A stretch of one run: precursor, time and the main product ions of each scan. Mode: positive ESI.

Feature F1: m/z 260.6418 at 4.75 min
(186.0877,477)
(198.9203,248)
(200.1255,442)
(209.1441,416)
(213.1755,159)
(220.1073,398)
(240.1314,858)
(240.2345,380)
(245.2139,318)
(249.1299,999)
(258.1270,495)
(259.1281,239)

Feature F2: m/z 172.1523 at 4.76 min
(113.0696,221)
(114.0871,199)
(114.1338,199)
(132.0002,226)
(132.0208,167)
(142.1321,240)
(145.0947,172)
(148.0200,316)
(154.1188,217)
(155.1130,226)
(156.1377,221)
(168.0289,258)
(170.1521,190)
(172.1511,999)

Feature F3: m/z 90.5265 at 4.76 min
(79.0174,427)
(81.5191,256)
(82.4248,26)
(87.0027,154)
(88.0228,999)
(88.5212,179)

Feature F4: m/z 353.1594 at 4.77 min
(105.0699,127)
(106.0467,138)
(179.0047,146)
(267.0898,149)
(271.1355,129)
(281.2227,163)
(291.0562,172)
(298.1428,146)
(311.2055,129)
(320.2950,135)
(322.1093,186)
(333.1936,141)
(335.2261,144)
(353.1569,999)

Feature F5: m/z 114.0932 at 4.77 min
(86.0610,339)
(97.9888,270)
(114.0917,999)

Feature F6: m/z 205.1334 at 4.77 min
(88.9539,245)
(111.1302,305)
(160.8474,108)
(167.0429,383)
(174.0265,365)
(179.0819,233)
(191.9363,299)
(193.0538,66)
(202.1224,329)
(205.1320,999)

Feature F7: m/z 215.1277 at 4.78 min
(85.0639,217)
(89.1267,178)
(104.0471,230)
(105.0553,999)
(105.8502,156)
(106.0549,374)
(123.0669,330)
(155.0363,182)
(169.1549,148)
(191.0694,261)
(193.0623,169)
(193.1341,169)
(198.9849,156)
(206.0292,169)

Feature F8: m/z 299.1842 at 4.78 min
(121.1045,63)
(126.1327,89)
(145.9321,63)
(183.1786,71)
(236.1339,69)
(238.2075,71)
(240.2309,647)
(248.9374,65)
(256.9079,83)
(265.1141,80)
(267.0477,86)
(271.1553,71)
(279.2352,75)
(299.1803,999)

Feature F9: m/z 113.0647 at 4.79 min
(86.0647,395)
(113.0645,336)
(113.0685,999)

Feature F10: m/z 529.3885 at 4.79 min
(132.0712,965)
(162.1010,948)
(248.1692,898)
(279.1654,914)
(305.1447,948)
(324.8137,796)
(337.1882,881)
(357.1491,948)
(470.7050,898)
(483.3979,881)
(507.4920,864)
(527.2739,931)
(527.3140,796)
(527.7218,999)

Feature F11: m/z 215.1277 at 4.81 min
(105.0562,999)
(123.0625,213)
(125.0940,201)
(154.0794,85)
(171.8349,207)
(176.9829,292)
(190.7863,122)
(192.1045,292)
(207.8775,274)

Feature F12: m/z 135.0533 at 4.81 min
(124.0352,519)
(135.0526,999)

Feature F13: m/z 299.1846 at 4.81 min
(118.0813,113)
(131.0879,91)
(185.1015,97)
(189.1088,91)
(239.1108,99)
(239.2308,93)
(240.2275,519)
(240.2809,106)
(241.2314,110)
(255.2942,126)
(257.2459,110)
(262.1529,108)
(279.1953,141)
(299.1829,999)

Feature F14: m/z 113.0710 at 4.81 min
(86.0587,894)
(100.5151,662)
(113.0707,999)

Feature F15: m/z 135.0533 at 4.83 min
(111.9706,271)
(112.0948,114)
(115.9942,295)
(135.0544,999)

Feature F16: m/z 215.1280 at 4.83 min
(78.0410,328)
(105.0572,999)
(106.0571,619)
(107.0836,246)
(125.0918,336)
(125.9899,336)
(171.0771,365)
(176.0924,373)
(191.9778,283)
(197.0287,298)
(215.1245,984)

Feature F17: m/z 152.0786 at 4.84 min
(120.0562,999)
(122.1332,508)
(128.0161,475)
(129.0623,819)
(134.9414,639)
(135.1171,819)
(138.0738,344)
(140.0062,868)
(149.9818,295)

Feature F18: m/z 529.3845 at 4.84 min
(133.0834,749)
(137.0939,676)
(155.0983,764)
(176.0845,999)
(214.0303,705)
(270.1574,808)
(306.1740,632)
(339.1512,676)
(373.1407,779)
(433.7101,646)
(475.3118,690)
(507.4876,632)
(512.2255,676)
(525.4673,764)

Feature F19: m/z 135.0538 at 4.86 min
(79.4848,208)
(101.9057,187)
(105.0883,128)
(106.5224,251)
(114.5337,326)
(135.0535,999)

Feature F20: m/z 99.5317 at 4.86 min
(99.0544,999)
(99.5345,433)

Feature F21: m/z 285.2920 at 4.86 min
(88.0745,346)
(90.9762,323)
(98.9757,338)
(106.0847,384)
(113.0634,323)
(115.0771,415)
(169.0204,353)
(184.0397,353)
(194.0722,400)
(238.0050,330)
(240.2294,999)
(243.0605,307)
(244.1097,484)
(274.1372,315)

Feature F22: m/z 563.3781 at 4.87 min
(142.9514,295)
(177.1099,283)
(233.0845,295)
(246.2210,289)
(308.1189,283)
(345.2116,277)
(365.2037,301)
(371.1378,301)
(450.1322,283)
(501.2298,289)
(505.3258,325)
(546.5599,295)
(561.3398,313)
(563.3801,999)

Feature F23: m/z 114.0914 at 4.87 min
(75.0844,266)
(78.9803,362)
(86.0610,338)
(114.0908,999)

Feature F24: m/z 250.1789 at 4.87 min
(105.0659,237)
(133.0650,205)
(136.0526,216)
(142.0136,210)
(152.9656,247)
(167.0687,237)
(181.1747,273)
(187.0876,210)
(188.0682,252)
(195.0904,289)
(220.9314,200)
(233.0845,231)
(242.0755,389)
(250.1771,999)

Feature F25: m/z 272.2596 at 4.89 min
(90.9743,156)
(104.0691,149)
(105.0537,163)
(120.1455,174)
(123.1154,120)
(125.1003,145)
(126.1439,166)
(205.2050,156)
(227.1231,198)
(230.9457,181)
(231.1150,138)
(232.0290,198)
(250.8710,181)
(272.2607,999)

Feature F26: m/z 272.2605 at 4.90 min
(82.0317,155)
(99.0925,169)
(104.0714,213)
(114.1211,200)
(158.9562,155)
(205.1281,195)
(207.0668,169)
(220.1045,200)
(227.1369,169)
(237.2232,204)
(240.2347,186)
(254.2118,164)
(254.2397,240)
(272.2606,999)

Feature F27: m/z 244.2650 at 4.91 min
(107.9663,217)
(125.0962,204)
(135.0385,264)
(170.1497,179)
(179.0075,170)
(189.9823,183)
(195.9888,145)
(200.0975,247)
(204.9601,247)
(205.1366,170)
(215.0178,132)
(222.8898,166)
(239.1355,149)
(244.2645,999)

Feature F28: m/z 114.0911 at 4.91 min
(86.0621,243)
(95.0133,123)
(114.0903,999)

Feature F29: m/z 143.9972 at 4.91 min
(84.9612,333)
(102.9665,318)
(115.9685,237)
(120.0889,363)
(121.9685,999)
(122.0211,333)
(125.9787,200)
(131.9981,385)
(143.9996,252)

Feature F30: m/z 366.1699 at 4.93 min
(161.1299,98)
(162.1338,119)
(199.0970,114)
(225.1162,138)
(227.1259,111)
(233.1390,119)
(235.1353,103)
(242.8154,119)
(259.1280,109)
(299.2186,109)
(307.2759,100)
(325.1899,114)
(339.0714,152)
(366.1675,999)

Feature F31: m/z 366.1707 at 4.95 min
(101.0581,82)
(111.9073,56)
(165.1384,61)
(204.1434,61)
(244.0100,71)
(245.0706,63)
(246.0554,81)
(255.1002,79)
(273.0842,74)
(277.1483,61)
(331.1961,60)
(351.2609,60)
(356.6603,60)
(366.1684,999)

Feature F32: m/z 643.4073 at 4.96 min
(102.0663,120)
(140.0375,669)
(141.0410,173)
(190.1216,112)
(192.8769,112)
(260.1332,114)
(285.3197,98)
(322.2046,999)
(323.2145,165)
(407.0120,108)
(539.3300,110)
(589.9177,114)
(639.6050,100)
(640.3080,118)

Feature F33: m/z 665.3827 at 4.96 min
(133.0901,354)
(148.0853,280)
(162.0182,409)
(215.0729,266)
(243.1471,300)
(259.1568,305)
(344.1875,999)
(345.1041,251)
(345.2012,305)
(351.1512,315)
(366.1815,251)
(371.1413,285)
(436.9006,325)
(476.2570,261)

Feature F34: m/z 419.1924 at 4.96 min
(173.0858,351)
(305.1443,484)
(337.1368,351)
(354.2230,375)
(360.1469,999)
(376.1290,359)
(378.1011,351)
(378.1344,359)
(378.1653,679)
(378.3216,336)
(385.1646,414)
(389.7018,453)
(396.2267,500)
(417.2623,624)

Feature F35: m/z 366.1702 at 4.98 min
(110.0677,108)
(153.0417,98)
(161.0567,106)
(199.1447,103)
(223.1272,139)
(295.7129,103)
(307.2603,125)
(323.1309,146)
(324.9819,110)
(350.1882,125)
(356.1422,132)
(359.1625,106)
(362.1463,101)
(366.1687,999)

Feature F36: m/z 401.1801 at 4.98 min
(116.0691,219)
(194.9402,192)
(229.1446,172)
(355.1932,172)
(360.1499,844)
(361.1467,162)
(362.1425,219)
(369.1554,189)
(378.1596,999)
(379.1685,280)
(396.1714,277)
(398.8956,233)
(399.1671,175)
(399.2786,297)

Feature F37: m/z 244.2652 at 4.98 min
(141.0954,125)
(175.0381,141)
(178.1223,96)
(196.9950,122)
(197.9844,161)
(206.9321,93)
(209.0978,180)
(210.1517,138)
(226.2486,100)
(244.2620,999)

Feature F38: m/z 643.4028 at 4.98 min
(140.0382,889)
(215.1430,141)
(315.1192,134)
(317.2092,129)
(322.2043,999)
(323.2049,157)
(324.2067,197)
(344.1946,129)
(345.1871,181)
(438.6817,141)
(472.3111,134)
(535.9819,155)
(596.7582,134)
(641.3232,185)

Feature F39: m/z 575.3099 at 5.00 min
(89.0609,812)
(118.0963,699)
(149.0283,599)
(183.0963,599)
(207.0595,662)
(227.1499,687)
(228.1311,662)
(230.2511,737)
(296.1302,799)
(386.4537,762)
(396.1752,762)
(401.2201,637)
(462.2723,774)
(573.3118,999)

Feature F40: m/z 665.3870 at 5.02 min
(117.0914,428)
(153.0837,589)
(162.0192,812)
(164.0261,419)
(169.0825,446)
(202.1141,464)
(307.1596,410)
(317.1706,455)
(344.1850,999)
(366.1621,571)
(374.1133,446)
(412.2171,437)
(507.2188,410)
(528.3434,410)

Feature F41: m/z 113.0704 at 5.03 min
(86.0573,999)
(113.0720,853)

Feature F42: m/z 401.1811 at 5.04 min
(174.0766,155)
(196.2061,143)
(284.1838,152)
(333.3175,143)
(335.1760,140)
(353.1850,155)
(360.1516,999)
(361.1543,218)
(377.9432,140)
(378.1611,814)
(379.1563,265)
(396.1801,406)
(397.7729,170)
(399.2724,900)

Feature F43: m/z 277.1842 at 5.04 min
(83.0882,964)
(86.1054,596)
(139.1463,999)
(141.0082,649)
(197.0819,666)
(211.9782,684)
(213.2368,841)
(219.1438,631)
(222.1868,929)
(235.0290,877)
(236.9416,877)
(238.1064,701)
(261.1622,754)
(263.1685,736)

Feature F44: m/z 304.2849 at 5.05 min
(122.0805,182)
(161.1302,178)
(224.2490,206)
(230.2513,163)
(230.9641,182)
(238.2476,198)
(256.2604,254)
(256.2869,159)
(256.9464,166)
(265.0787,155)
(269.2887,166)
(286.1506,159)
(286.1843,174)
(304.2878,999)

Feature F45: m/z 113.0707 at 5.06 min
(76.3478,586)
(86.0600,999)
(113.0689,666)

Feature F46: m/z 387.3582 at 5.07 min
(159.0139,113)
(162.0200,133)
(172.1844,142)
(189.1170,102)
(262.1883,98)
(268.2632,999)
(268.3070,118)
(269.2672,216)
(305.1863,120)
(331.1132,96)
(351.2090,105)
(384.1157,92)
(385.2142,113)
(387.3596,460)

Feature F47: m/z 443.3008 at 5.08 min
(124.0839,139)
(126.0568,127)
(137.0590,112)
(237.0945,106)
(333.9748,120)
(360.1509,245)
(378.1608,410)
(379.1616,146)
(395.9777,108)
(396.8568,116)
(399.3171,108)
(441.2411,118)
(441.2673,127)
(443.2964,999)

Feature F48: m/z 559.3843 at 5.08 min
(115.9599,299)
(170.0770,293)
(203.7801,282)
(211.1066,305)
(221.1562,282)
(227.1231,293)
(238.1185,282)
(292.1363,356)
(308.1747,401)
(314.0894,384)
(357.2017,282)
(537.2816,282)
(557.3054,282)
(559.3818,999)

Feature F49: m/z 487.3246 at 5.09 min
(95.0830,117)
(123.0778,134)
(131.0696,166)
(163.1484,110)
(245.1360,112)
(250.1531,115)
(251.1859,119)
(295.0669,166)
(318.6739,124)
(343.2372,129)
(361.1365,119)
(396.0566,112)
(446.8844,127)
(487.3224,999)

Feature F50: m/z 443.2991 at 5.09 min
(135.0846,164)
(163.0442,140)
(209.1151,137)
(222.1272,137)
(241.1293,128)
(307.2639,146)
(347.3283,131)
(360.1480,149)
(378.1716,134)
(378.1979,173)
(411.0586,125)
(429.2273,137)
(441.2390,125)
(443.2983,999)

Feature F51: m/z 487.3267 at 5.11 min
(87.0417,97)
(97.0285,87)
(98.1346,91)
(185.1286,97)
(195.1043,108)
(208.0668,99)
(226.9524,91)
(336.8122,91)
(369.2552,95)
(404.1086,128)
(458.8241,102)
(466.1337,99)
(485.2890,89)
(487.3271,999)

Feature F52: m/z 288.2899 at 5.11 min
(129.0442,165)
(134.1225,153)
(175.1146,165)
(185.1286,132)
(202.0536,132)
(218.8611,169)
(229.2021,126)
(248.1629,126)
(253.0651,165)
(268.2664,113)
(269.2669,153)
(270.2407,159)
(270.2881,116)
(288.2892,999)

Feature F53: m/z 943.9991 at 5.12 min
(321.1822,174)
(391.2074,158)
(545.2449,239)
(587.2548,162)
(666.2291,162)
(697.1501,177)
(717.3439,166)
(753.1284,216)
(845.9489,177)
(848.2759,170)
(849.1044,166)
(908.5095,166)
(932.3735,193)
(943.9935,999)

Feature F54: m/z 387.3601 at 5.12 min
(158.8158,133)
(215.1811,163)
(231.9867,136)
(245.0708,240)
(267.7112,142)
(268.2640,999)
(269.2652,444)
(270.2751,157)
(273.1469,145)
(274.1932,142)
(283.1205,136)
(336.0972,136)
(349.6602,176)
(387.3582,318)

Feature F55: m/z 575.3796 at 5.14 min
(109.0995,76)
(143.1320,80)
(237.1586,70)
(287.1266,90)
(300.1619,87)
(334.0544,87)
(411.1876,76)
(442.8739,76)
(459.2838,77)
(478.1860,73)
(481.2527,77)
(542.2854,76)
(559.2986,71)
(575.3732,999)

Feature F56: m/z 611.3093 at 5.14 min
(146.0929,599)
(171.1055,832)
(211.1042,721)
(273.0513,533)
(295.0975,544)
(310.2238,544)
(331.1997,522)
(349.1997,533)
(352.2867,510)
(380.2001,544)
(423.1953,999)
(607.3282,533)
(608.3726,555)
(608.7308,544)

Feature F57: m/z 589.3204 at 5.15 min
(137.0565,650)
(199.1166,460)
(213.1103,642)
(227.1324,999)
(341.0335,460)
(383.2171,563)
(401.2238,896)
(415.2363,682)
(473.2495,547)
(475.2852,476)
(553.3044,563)
(554.3097,595)
(571.3188,468)
(572.2988,682)

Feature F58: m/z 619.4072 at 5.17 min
(234.1117,135)
(319.1320,132)
(347.1021,143)
(347.1725,143)
(396.8683,153)
(420.2140,135)
(433.2540,119)
(437.1947,122)
(480.7816,145)
(520.6495,137)
(565.2927,130)
(581.2401,127)
(617.3759,137)
(619.3983,999)

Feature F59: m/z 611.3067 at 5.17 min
(126.1013,191)
(158.0846,155)
(164.9212,152)
(273.1532,178)
(296.1131,136)
(297.1819,139)
(307.2220,149)
(397.1496,165)
(423.2037,152)
(424.2517,158)
(449.8279,165)
(522.0983,162)
(609.3271,175)
(611.3056,999)

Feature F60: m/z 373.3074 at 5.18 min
(199.1334,46)
(208.2329,59)
(226.7543,56)
(254.2484,999)
(255.2495,168)
(261.1231,45)
(290.0694,48)
(308.2756,50)
(323.8927,50)
(351.1526,45)
(357.6638,46)
(362.7407,49)
(371.2279,48)
(373.3061,738)

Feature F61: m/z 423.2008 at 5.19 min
(195.9606,163)
(213.0505,173)
(223.0291,156)
(233.1237,177)
(249.3106,166)
(291.0797,153)
(309.1667,170)
(333.1171,184)
(337.2791,156)
(353.0822,166)
(363.1612,156)
(392.7504,187)
(394.1746,187)
(423.2003,999)

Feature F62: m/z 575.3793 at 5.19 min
(183.1178,123)
(187.1445,159)
(227.1228,134)
(265.1041,128)
(291.2053,120)
(316.1897,123)
(337.2864,134)
(372.6792,131)
(455.2604,193)
(544.7706,145)
(573.2981,243)
(573.3505,123)
(573.4648,126)
(575.3753,999)

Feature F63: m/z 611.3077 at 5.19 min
(131.0718,207)
(211.0857,256)
(212.0965,211)
(267.1579,199)
(294.9062,203)
(342.1693,223)
(343.1302,215)
(367.2051,215)
(374.1358,252)
(451.1407,207)
(588.6525,203)
(598.3721,211)
(609.3123,203)
(611.3036,999)

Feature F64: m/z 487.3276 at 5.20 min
(171.1159,249)
(186.1256,257)
(227.1378,211)
(267.8605,223)
(299.1428,215)
(317.1737,202)
(366.1654,249)
(369.6790,240)
(426.8322,219)
(472.3499,232)
(479.2477,211)
(485.2356,228)
(485.4459,236)
(487.3206,999)

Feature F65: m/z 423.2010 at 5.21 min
(117.0847,132)
(181.0834,105)
(200.9956,135)
(229.1415,115)
(243.1904,103)
(275.0695,105)
(282.7220,152)
(301.3138,120)
(323.3167,135)
(332.1595,130)
(360.1769,100)
(396.2503,100)
(421.2471,118)
(423.1991,999)

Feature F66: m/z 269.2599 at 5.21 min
(141.8997,231)
(163.1508,216)
(206.9205,291)
(213.0505,336)
(218.2756,45)
(221.9255,350)
(238.2440,164)
(239.2581,365)
(246.8671,261)
(261.3256,313)
(269.2563,999)

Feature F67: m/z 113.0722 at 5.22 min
(86.0638,960)
(113.0735,999)

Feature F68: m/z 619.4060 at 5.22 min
(145.0993,533)
(151.0820,533)
(154.0990,545)
(160.0335,647)
(283.1468,590)
(301.1792,658)
(320.9393,602)
(419.2766,533)
(487.0817,602)
(493.2878,669)
(566.1299,556)
(597.3995,567)
(607.8083,647)
(617.3722,999)

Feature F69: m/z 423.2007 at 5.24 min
(145.0636,130)
(158.0723,118)
(242.0384,109)
(266.9308,107)
(289.0647,116)
(313.2125,109)
(356.9538,121)
(366.2270,116)
(383.0991,125)
(383.1809,200)
(400.7015,109)
(401.1817,116)
(421.2974,121)
(423.2029,999)

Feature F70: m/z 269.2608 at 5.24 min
(111.1136,291)
(114.9918,262)
(161.1402,262)
(212.2127,397)
(227.8792,376)
(229.2082,340)
(232.9966,369)
(238.2598,369)
(238.2843,326)
(247.2302,383)
(251.2051,390)
(256.1435,446)
(258.1464,369)
(269.2607,999)

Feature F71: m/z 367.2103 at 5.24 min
(89.0610,445)
(107.0816,406)
(124.0840,429)
(133.0837,476)
(181.0891,406)
(227.9603,390)
(266.2467,414)
(268.2634,952)
(349.2885,460)
(351.2203,390)
(365.1342,476)
(365.2274,484)
(365.2684,398)
(367.2118,999)

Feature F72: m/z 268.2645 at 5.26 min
(95.0890,97)
(97.1030,87)
(98.1070,99)
(111.1157,79)
(135.1286,82)
(154.0918,87)
(209.0175,102)
(210.1433,70)
(231.1423,72)
(234.0482,87)
(238.2582,70)
(245.0854,178)
(265.0365,69)
(268.2640,999)

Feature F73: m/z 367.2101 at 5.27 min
(124.9406,117)
(130.9946,123)
(205.1367,120)
(217.1198,141)
(249.0850,141)
(268.2627,999)
(313.2125,125)
(328.1956,120)
(347.2620,130)
(353.1365,123)
(360.1662,128)
(365.0670,120)
(365.3026,175)
(367.2073,190)

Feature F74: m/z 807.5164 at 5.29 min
(228.1072,102)
(268.2660,192)
(290.2442,364)
(291.2598,135)
(335.3023,142)
(352.8881,122)
(393.2293,105)
(393.3076,999)
(394.3115,510)
(395.3220,124)
(437.1933,268)
(438.1924,122)
(463.0340,135)
(637.3890,116)

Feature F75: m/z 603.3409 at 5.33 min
(97.0995,476)
(125.0972,677)
(153.0889,583)
(171.0984,952)
(227.1290,879)
(228.1229,563)
(245.1390,617)
(307.1870,469)
(397.2235,858)
(415.2321,999)
(536.6771,389)
(567.3117,442)
(585.3244,563)
(586.3273,409)

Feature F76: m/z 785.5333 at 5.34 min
(113.0949,146)
(239.0613,149)
(268.2615,953)
(269.2655,289)
(270.2605,152)
(371.3265,942)
(372.3320,269)
(393.3018,163)
(437.1930,999)
(438.1984,418)
(461.2464,143)
(655.2773,163)
(670.4081,146)
(677.5800,143)

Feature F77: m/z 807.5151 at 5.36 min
(213.1841,142)
(255.2113,142)
(290.2795,165)
(357.1449,145)
(373.2785,154)
(393.3109,999)
(394.3121,296)
(395.3146,222)
(437.1920,370)
(453.1614,151)
(536.2811,154)
(596.3549,145)
(692.2374,151)
(728.1597,163)

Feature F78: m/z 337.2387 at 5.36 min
(135.0545,482)
(145.0227,333)
(183.0990,526)
(183.1179,350)
(185.1501,543)
(203.1585,430)
(215.1429,359)
(250.8959,368)
(294.6774,368)
(317.1808,359)
(319.1817,350)
(335.1738,324)
(335.2166,771)
(337.2371,999)

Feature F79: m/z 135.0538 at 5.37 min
(107.0857,261)
(133.0467,230)
(135.0520,999)

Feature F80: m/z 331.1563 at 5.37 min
(105.0700,176)
(148.9874,784)
(150.9918,187)
(203.0993,195)
(212.0273,172)
(261.2231,211)
(268.2641,999)
(269.2640,449)
(307.1631,191)
(310.1506,172)
(311.2287,183)
(329.1546,183)
(329.3129,589)
(331.1545,273)

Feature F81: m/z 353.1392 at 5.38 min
(88.0298,223)
(152.9589,334)
(209.0578,227)
(211.1016,184)
(223.1037,242)
(239.1632,188)
(301.9119,188)
(311.1310,342)
(334.2439,230)
(335.1389,181)
(345.1969,215)
(351.2142,300)
(351.3209,177)
(353.1367,999)

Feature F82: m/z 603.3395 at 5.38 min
(171.1018,428)
(227.1272,964)
(228.1281,324)
(245.1344,281)
(300.2726,285)
(330.2416,277)
(397.2192,480)
(415.2314,999)
(416.2304,437)
(447.3012,251)
(567.3099,298)
(568.3340,368)
(585.3310,454)
(586.3354,246)

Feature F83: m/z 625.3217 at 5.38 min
(139.1180,115)
(179.1805,176)
(206.0549,115)
(211.0891,183)
(212.0968,120)
(273.1108,154)
(333.0233,117)
(353.1877,122)
(397.2374,125)
(421.1160,130)
(437.2118,349)
(484.2729,122)
(498.6862,142)
(625.3190,999)

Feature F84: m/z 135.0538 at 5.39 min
(110.0678,152)
(119.0602,104)
(120.0671,66)
(122.1530,165)
(135.0528,999)

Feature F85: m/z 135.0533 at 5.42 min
(135.0527,999)

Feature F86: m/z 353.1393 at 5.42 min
(152.9607,197)
(183.1693,226)
(231.1362,216)
(259.2147,216)
(309.2056,216)
(311.1279,999)
(312.1257,202)
(313.2124,269)
(314.1212,259)
(322.1346,250)
(331.2001,216)
(331.3015,211)
(351.1731,207)
(353.1403,735)

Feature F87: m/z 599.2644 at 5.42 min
(124.0884,338)
(131.1016,261)
(182.1505,241)
(250.1564,287)
(295.1936,266)
(311.1247,999)
(313.1215,256)
(351.2166,241)
(356.2026,246)
(397.2117,435)
(547.3369,251)
(581.3320,251)
(596.3676,405)
(599.2584,753)

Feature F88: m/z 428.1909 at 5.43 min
(156.9989,174)
(161.0973,183)
(175.1067,161)
(200.0018,265)
(258.1879,171)
(305.1086,238)
(323.1223,350)
(341.1311,999)
(359.1388,326)
(364.1519,536)
(365.1387,250)
(377.1613,171)
(382.1549,235)
(426.1963,204)

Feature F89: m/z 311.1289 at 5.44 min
(85.1042,68)
(95.0878,59)
(123.1154,62)
(142.9386,138)
(182.0726,61)
(184.1719,104)
(190.9759,58)
(205.0824,70)
(268.2642,290)
(272.1419,70)
(291.2030,85)
(293.2212,67)
(309.1409,59)
(311.1261,999)

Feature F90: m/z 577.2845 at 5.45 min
(98.8787,238)
(171.1043,238)
(215.1052,223)
(277.2115,269)
(281.1393,269)
(311.1286,999)
(312.1284,347)
(318.1453,326)
(323.7320,233)
(403.2413,243)
(463.2567,243)
(521.2901,290)
(574.3469,269)
(575.3566,409)

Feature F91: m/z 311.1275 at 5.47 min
(77.0829,132)
(97.0637,123)
(142.9373,485)
(161.1073,218)
(167.1072,174)
(183.1799,135)
(184.1772,144)
(193.1175,144)
(249.1256,132)
(268.2666,401)
(269.2688,111)
(281.9770,197)
(309.2964,120)
(311.1261,999)

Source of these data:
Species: Homo sapiens
Mass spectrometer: maXis
Sample: extract: ethanol-water (1:1); clinical group: healthy; method: C18 reverse phase, ESI positive, maXis; material: hand skin swab
Study: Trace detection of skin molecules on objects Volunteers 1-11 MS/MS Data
